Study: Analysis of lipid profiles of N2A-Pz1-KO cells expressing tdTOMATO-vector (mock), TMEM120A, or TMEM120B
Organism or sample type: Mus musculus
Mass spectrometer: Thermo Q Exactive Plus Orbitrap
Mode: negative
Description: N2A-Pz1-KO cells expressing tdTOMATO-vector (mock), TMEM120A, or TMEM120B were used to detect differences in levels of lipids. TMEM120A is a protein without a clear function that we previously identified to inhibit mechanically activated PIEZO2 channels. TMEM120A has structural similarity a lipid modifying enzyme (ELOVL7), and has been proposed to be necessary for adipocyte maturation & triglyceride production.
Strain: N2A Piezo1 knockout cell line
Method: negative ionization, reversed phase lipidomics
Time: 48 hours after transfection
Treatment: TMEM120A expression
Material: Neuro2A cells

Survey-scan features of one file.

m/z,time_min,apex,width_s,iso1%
559.4973,14.00,3.7e5,12,-
367.3579,14.02,1.6e7,10,27
854.6306,14.02,6.7e5,14,53
281.2486,14.02,4.3e5,431,-
585.5483,14.03,3.9e5,11,-
394.3768,14.04,7.5e5,10,-
539.5151,14.05,1.0e6,11,38
718.5411,14.06,6.5e5,10,45
756.5574,14.06,4.2e5,13,-
846.6262,14.07,4.0e7,14,52
393.3735,14.07,2.5e6,10,-
776.5620,14.07,1.2e6,9,47
769.5606,14.08,3.3e6,12,26
624.5573,14.08,2.6e6,11,-
843.6633,14.08,6.6e5,14,61
449.4361,14.08,5.1e5,15,-
437.4361,14.09,4.8e5,15,-
906.6827,14.10,4.8e5,13,49
870.6812,14.11,3.4e5,13,-
768.5573,14.11,7.4e6,12,-
728.5608,14.11,4.2e6,14,49
625.5606,14.11,1.1e6,10,-
908.6410,14.11,4.9e5,16,65
744.5554,14.12,2.4e7,12,46
752.5623,14.12,4.3e6,11,50
994.2542,14.12,1.6e6,10,37
1018.2981,14.13,8.6e6,11,-
846.3432,14.13,1.2e6,11,44
1021.2726,14.13,1.0e6,10,35
600.5123,14.13,3.7e5,11,47
730.5661,14.15,5.4e5,13,-
1019.3015,14.16,3.2e6,11,21
794.5727,14.16,3.0e6,12,49
746.5617,14.16,2.8e6,11,20
451.4518,14.16,1.0e6,13,33
869.6782,14.16,6.3e5,13,-
896.6412,14.16,4.4e5,14,-
822.5803,14.16,4.2e5,15,-
928.6276,14.17,1.1e6,16,55
599.4889,14.17,5.4e5,11,34
